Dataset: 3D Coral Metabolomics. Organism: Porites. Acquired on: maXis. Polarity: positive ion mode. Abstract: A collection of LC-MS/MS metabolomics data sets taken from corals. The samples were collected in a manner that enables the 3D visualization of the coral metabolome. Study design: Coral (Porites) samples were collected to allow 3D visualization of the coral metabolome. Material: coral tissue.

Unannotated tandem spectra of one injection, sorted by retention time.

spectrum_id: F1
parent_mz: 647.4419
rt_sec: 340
ms2:
  131.053: 13
  135.084: 13
  149.059: 14
  247.109: 13
  333.201: 17
  335.216: 100
  336.222: 64
  337.108: 33
  346.235: 13
  351.191: 16

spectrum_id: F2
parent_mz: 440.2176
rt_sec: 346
ms2:
  112.073: 10
  164.035: 7
  189.003: 7
  214.085: 7
  238.051: 7
  260.197: 9
  346.234: 20
  347.220: 7
  380.193: 15
  440.218: 100

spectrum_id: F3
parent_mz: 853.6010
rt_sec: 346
ms2:
  276.156: 8
  318.244: 8
  339.141: 13
  339.185: 9
  435.217: 9
  440.217: 28
  442.230: 9
  479.202: 9
  686.111: 9
  853.601: 100

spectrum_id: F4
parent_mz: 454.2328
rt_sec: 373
ms2:
  93.068: 15
  97.078: 15
  112.073: 16
  115.084: 32
  158.080: 17
  334.213: 15
  422.206: 52
  423.203: 35
  424.202: 28
  454.232: 100

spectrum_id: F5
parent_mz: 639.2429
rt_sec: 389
ms2:
  277.215: 15
  295.227: 13
  317.208: 100
  318.212: 14
  343.225: 30
  349.236: 49
  561.206: 14
  589.212: 13
  621.228: 20
  639.244: 30

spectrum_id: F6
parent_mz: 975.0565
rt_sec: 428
ms2:
  184.083: 13
  496.029: 39
  496.087: 18
  497.032: 22
  498.022: 100
  499.028: 21
  500.024: 79
  501.027: 35
  502.017: 21
  504.007: 14

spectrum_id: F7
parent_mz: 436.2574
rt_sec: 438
ms2:
  82.941: 15
  131.023: 14
  139.075: 17
  157.119: 15
  165.046: 17
  168.034: 17
  293.205: 26
  324.100: 17
  391.828: 15
  436.259: 100

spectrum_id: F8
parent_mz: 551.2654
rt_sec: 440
ms2:
  187.941: 16
  194.941: 13
  255.230: 20
  269.035: 20
  293.240: 17
  342.197: 14
  370.244: 16
  471.310: 15
  475.262: 15
  551.261: 100

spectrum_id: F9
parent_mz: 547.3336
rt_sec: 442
ms2:
  78.047: 15
  111.042: 50
  145.104: 13
  181.091: 12
  190.018: 13
  194.997: 35
  230.101: 13
  251.026: 40
  269.037: 100
  270.047: 16

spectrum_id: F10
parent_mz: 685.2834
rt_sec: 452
ms2:
  325.270: 21
  337.106: 14
  444.175: 15
  509.321: 18
  565.198: 16
  580.228: 22
  635.251: 17
  653.259: 100
  654.258: 43
  655.258: 14

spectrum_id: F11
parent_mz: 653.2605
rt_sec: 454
ms2:
  325.273: 19
  507.236: 28
  562.215: 21
  566.253: 100
  567.257: 45
  568.270: 18
  593.235: 39
  621.235: 45
  622.239: 16
  653.265: 54

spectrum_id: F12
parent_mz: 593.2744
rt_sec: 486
ms2:
  119.087: 15
  157.104: 18
  158.147: 13
  168.036: 18
  233.022: 26
  280.024: 15
  287.255: 18
  450.206: 17
  533.249: 35
  593.273: 100

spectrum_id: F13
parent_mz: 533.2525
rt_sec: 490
ms2:
  389.275: 10
  471.255: 10
  476.225: 11
  486.189: 10
  487.244: 15
  500.214: 22
  515.243: 100
  516.242: 32
  517.249: 14
  533.252: 47

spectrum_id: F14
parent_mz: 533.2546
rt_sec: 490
ms2:
  188.121: 9
  500.222: 10
  505.220: 10
  505.256: 10
  506.255: 16
  515.245: 100
  516.244: 49
  517.249: 18
  518.237: 10
  533.255: 79

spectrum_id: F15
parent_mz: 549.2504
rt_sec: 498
ms2:
  269.039: 14
  461.193: 16
  476.218: 62
  477.221: 33
  478.270: 15
  502.242: 16
  503.247: 64
  521.260: 93
  522.253: 21
  549.248: 100

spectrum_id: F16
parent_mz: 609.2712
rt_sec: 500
ms2:
  221.117: 14
  265.113: 11
  327.228: 93
  328.280: 13
  477.223: 11
  550.260: 49
  551.267: 22
  606.452: 11
  606.561: 12
  609.273: 100

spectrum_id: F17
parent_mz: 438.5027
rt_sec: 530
ms2:
  107.081: 11
  115.966: 10
  207.132: 9
  228.265: 9
  242.760: 9
  270.333: 8
  329.270: 8
  380.186: 9
  412.388: 9
  438.502: 100

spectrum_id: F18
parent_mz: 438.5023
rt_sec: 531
ms2:
  98.985: 11
  150.990: 9
  160.118: 8
  200.149: 9
  242.275: 10
  295.361: 10
  336.856: 8
  337.283: 9
  359.231: 8
  438.503: 100

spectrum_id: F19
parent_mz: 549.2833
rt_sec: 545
ms2:
  140.078: 12
  198.861: 14
  256.817: 18
  448.217: 18
  461.236: 13
  507.297: 11
  521.243: 22
  521.285: 12
  547.276: 13
  549.286: 100

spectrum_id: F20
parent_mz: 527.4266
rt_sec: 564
ms2:
  82.949: 10
  111.063: 10
  133.090: 10
  138.909: 8
  140.900: 9
  147.016: 11
  147.081: 8
  337.114: 9
  490.423: 8
  527.426: 100

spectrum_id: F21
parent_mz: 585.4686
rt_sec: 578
ms2:
  109.098: 12
  113.069: 12
  125.089: 11
  165.127: 12
  205.052: 11
  259.142: 12
  281.100: 11
  407.281: 12
  505.246: 12
  585.468: 100

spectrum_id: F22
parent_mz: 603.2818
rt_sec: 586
ms2:
  85.065: 14
  115.080: 14
  131.092: 15
  142.937: 39
  168.011: 14
  267.211: 16
  487.312: 14
  545.325: 100
  546.325: 24
  547.339: 34

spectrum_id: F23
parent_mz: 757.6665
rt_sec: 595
ms2:
  196.857: 26
  256.815: 28
  258.822: 28
  430.693: 43
  432.696: 49
  434.688: 48
  486.656: 32
  488.654: 64
  490.651: 100
  546.612: 59

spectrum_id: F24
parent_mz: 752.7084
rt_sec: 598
ms2:
  256.821: 23
  372.736: 32
  372.782: 27
  374.737: 48
  376.731: 20
  429.734: 23
  430.694: 93
  432.693: 100
  434.694: 38
  488.653: 94

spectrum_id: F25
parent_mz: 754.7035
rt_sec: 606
ms2:
  256.821: 28
  372.733: 51
  430.697: 59
  432.696: 54
  434.693: 25
  483.696: 28
  485.693: 23
  487.687: 29
  488.653: 100
  490.655: 45

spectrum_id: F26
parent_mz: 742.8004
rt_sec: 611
ms2:
  256.821: 24
  312.780: 27
  314.781: 52
  364.824: 32
  365.786: 31
  367.786: 100
  369.780: 50
  370.736: 44
  420.789: 29
  425.739: 43

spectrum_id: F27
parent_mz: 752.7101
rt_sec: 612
ms2:
  372.738: 51
  374.735: 52
  427.742: 43
  428.700: 59
  430.695: 80
  432.693: 97
  434.686: 77
  483.697: 47
  486.664: 68
  488.653: 100

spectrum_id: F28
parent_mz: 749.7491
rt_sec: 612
ms2:
  254.821: 30
  370.736: 28
  372.739: 58
  374.736: 100
  376.729: 57
  427.737: 33
  428.699: 55
  430.697: 43
  432.693: 61
  483.702: 33

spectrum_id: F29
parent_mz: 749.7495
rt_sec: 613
ms2:
  256.819: 35
  370.740: 59
  372.738: 83
  374.733: 100
  427.734: 39
  428.695: 62
  430.694: 94
  432.693: 87
  483.694: 41
  488.657: 36

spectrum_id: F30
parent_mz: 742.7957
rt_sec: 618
ms2:
  314.777: 53
  362.828: 33
  365.785: 38
  367.782: 100
  369.783: 49
  370.737: 71
  372.735: 41
  422.790: 27
  423.747: 23
  425.737: 37

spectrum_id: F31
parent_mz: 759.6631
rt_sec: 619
ms2:
  254.823: 28
  428.695: 22
  430.694: 50
  432.696: 37
  486.662: 24
  488.652: 41
  490.657: 100
  492.652: 66
  546.615: 26
  548.611: 44

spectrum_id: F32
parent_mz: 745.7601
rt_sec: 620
ms2:
  367.782: 65
  369.778: 45
  370.736: 100
  371.774: 79
  372.741: 77
  374.733: 79
  425.738: 43
  427.740: 45
  428.699: 52
  430.696: 33

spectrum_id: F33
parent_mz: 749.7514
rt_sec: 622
ms2:
  369.774: 29
  372.738: 38
  374.735: 64
  376.732: 28
  425.738: 29
  427.738: 70
  428.698: 54
  430.695: 100
  432.691: 58
  485.696: 27

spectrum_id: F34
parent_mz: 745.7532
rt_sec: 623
ms2:
  196.861: 33
  256.823: 42
  314.776: 34
  369.780: 70
  371.775: 46
  372.738: 100
  374.737: 75
  425.738: 71
  427.736: 58
  428.699: 58

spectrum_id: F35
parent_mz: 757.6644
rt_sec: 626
ms2:
  256.816: 26
  374.731: 29
  430.701: 38
  432.693: 88
  434.686: 67
  486.658: 40
  488.655: 100
  490.654: 80
  492.650: 54
  548.609: 33

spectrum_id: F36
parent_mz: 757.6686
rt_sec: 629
ms2:
  258.818: 20
  372.740: 25
  430.700: 36
  432.696: 44
  434.693: 30
  436.690: 24
  488.654: 59
  490.655: 100
  492.651: 34
  546.615: 26

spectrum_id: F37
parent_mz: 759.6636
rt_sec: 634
ms2:
  434.691: 26
  487.690: 27
  488.653: 48
  489.686: 31
  490.651: 88
  544.613: 35
  546.615: 100
  547.646: 33
  548.610: 64
  601.608: 26

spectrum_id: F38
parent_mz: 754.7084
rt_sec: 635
ms2:
  376.733: 23
  428.702: 36
  430.696: 70
  432.695: 56
  434.689: 30
  485.698: 23
  486.657: 57
  487.692: 22
  488.651: 100
  490.653: 58

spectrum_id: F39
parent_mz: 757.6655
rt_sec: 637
ms2:
  254.822: 50
  256.820: 64
  372.735: 38
  428.706: 37
  430.696: 56
  432.691: 41
  434.688: 41
  488.654: 86
  490.651: 100
  546.612: 31

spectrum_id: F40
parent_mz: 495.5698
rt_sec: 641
ms2:
  140.903: 17
  147.014: 17
  184.065: 17
  191.102: 20
  233.026: 25
  351.188: 17
  460.290: 20
  466.039: 18
  467.311: 18
  495.569: 100

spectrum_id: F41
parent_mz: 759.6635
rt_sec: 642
ms2:
  254.824: 33
  372.740: 31
  376.734: 31
  430.694: 33
  432.694: 62
  488.656: 71
  490.656: 100
  544.613: 42
  546.616: 59
  548.614: 87

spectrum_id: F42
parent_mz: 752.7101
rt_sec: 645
ms2:
  372.739: 33
  374.734: 43
  376.725: 34
  428.700: 57
  430.697: 100
  432.694: 89
  434.688: 54
  486.659: 34
  488.657: 73
  490.651: 42

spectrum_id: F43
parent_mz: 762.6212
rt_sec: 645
ms2:
  256.820: 52
  314.775: 37
  372.735: 42
  430.697: 79
  432.698: 62
  434.692: 41
  488.655: 56
  490.652: 61
  548.610: 100
  550.608: 68

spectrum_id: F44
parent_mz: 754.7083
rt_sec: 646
ms2:
  256.819: 50
  372.737: 27
  374.730: 24
  430.698: 49
  432.696: 100
  434.692: 55
  483.701: 24
  488.654: 90
  490.655: 69
  546.623: 24

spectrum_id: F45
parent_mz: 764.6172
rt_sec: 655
ms2:
  254.821: 40
  256.817: 83
  428.697: 36
  430.694: 39
  432.692: 50
  488.655: 47
  490.655: 43
  546.612: 36
  548.609: 100
  550.605: 54

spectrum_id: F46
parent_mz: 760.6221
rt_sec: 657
ms2:
  254.822: 28
  372.737: 26
  374.735: 34
  430.692: 51
  434.689: 35
  488.655: 36
  490.651: 100
  546.613: 76
  548.606: 49
  550.607: 43

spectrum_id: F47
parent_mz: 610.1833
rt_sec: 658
ms2:
  149.043: 36
  167.052: 18
  221.081: 22
  239.095: 31
  281.056: 21
  285.011: 27
  286.010: 21
  299.060: 47
  355.068: 100
  418.991: 23

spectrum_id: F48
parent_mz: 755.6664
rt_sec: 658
ms2:
  254.820: 38
  372.735: 52
  430.693: 45
  432.691: 78
  434.691: 67
  487.686: 34
  488.655: 100
  490.652: 96
  492.653: 39
  546.606: 55

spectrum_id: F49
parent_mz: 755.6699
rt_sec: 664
ms2:
  258.813: 43
  428.703: 50
  430.695: 47
  432.696: 64
  434.686: 34
  486.657: 46
  488.655: 100
  490.652: 79
  492.652: 36
  544.621: 31

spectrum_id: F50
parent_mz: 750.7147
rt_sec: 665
ms2:
  256.822: 37
  372.739: 30
  374.735: 48
  425.740: 28
  427.740: 41
  428.697: 48
  430.696: 100
  432.692: 78
  485.695: 33
  486.659: 29

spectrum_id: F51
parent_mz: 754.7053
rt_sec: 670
ms2:
  256.819: 39
  372.738: 33
  374.730: 25
  430.694: 78
  432.691: 100
  434.687: 55
  436.684: 24
  486.658: 53
  487.693: 23
  488.653: 94

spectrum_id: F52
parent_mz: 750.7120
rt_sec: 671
ms2:
  372.737: 45
  374.732: 43
  376.729: 23
  425.736: 18
  428.700: 26
  430.697: 100
  432.693: 66
  434.693: 22
  483.700: 28
  488.658: 22

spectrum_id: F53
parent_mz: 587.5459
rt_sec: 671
ms2:
  82.942: 14
  131.164: 14
  135.054: 18
  173.057: 14
  236.018: 16
  254.824: 15
  293.100: 14
  297.277: 16
  585.350: 14
  587.554: 100

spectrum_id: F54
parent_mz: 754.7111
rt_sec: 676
ms2:
  256.819: 37
  258.816: 30
  428.700: 37
  430.700: 74
  432.693: 100
  434.692: 71
  486.660: 45
  488.656: 79
  490.652: 87
  546.624: 28

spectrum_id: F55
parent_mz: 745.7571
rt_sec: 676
ms2:
  316.777: 31
  318.771: 42
  367.782: 33
  370.743: 67
  372.736: 100
  424.776: 51
  425.743: 52
  427.734: 30
  428.700: 46
  430.696: 58

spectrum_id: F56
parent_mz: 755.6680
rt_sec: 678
ms2:
  254.822: 26
  372.735: 34
  374.732: 24
  430.697: 35
  432.695: 67
  434.691: 48
  436.686: 40
  486.660: 39
  488.654: 76
  490.653: 100

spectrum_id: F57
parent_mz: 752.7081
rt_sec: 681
ms2:
  256.818: 43
  372.732: 24
  428.698: 45
  430.694: 94
  432.692: 100
  434.687: 25
  485.703: 25
  486.656: 48
  488.653: 72
  490.651: 26

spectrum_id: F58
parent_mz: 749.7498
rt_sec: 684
ms2:
  198.863: 34
  256.816: 30
  372.737: 53
  374.735: 74
  427.733: 40
  428.697: 41
  430.697: 100
  432.691: 90
  434.682: 31
  480.740: 32

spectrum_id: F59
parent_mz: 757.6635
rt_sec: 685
ms2:
  254.821: 45
  372.737: 47
  430.696: 49
  432.694: 38
  434.691: 41
  436.690: 45
  488.652: 75
  490.651: 100
  546.616: 53
  548.603: 39

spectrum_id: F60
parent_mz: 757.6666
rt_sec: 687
ms2:
  372.737: 25
  374.732: 30
  430.694: 40
  432.693: 24
  434.691: 23
  436.681: 26
  488.654: 52
  490.651: 100
  546.617: 30
  548.605: 26
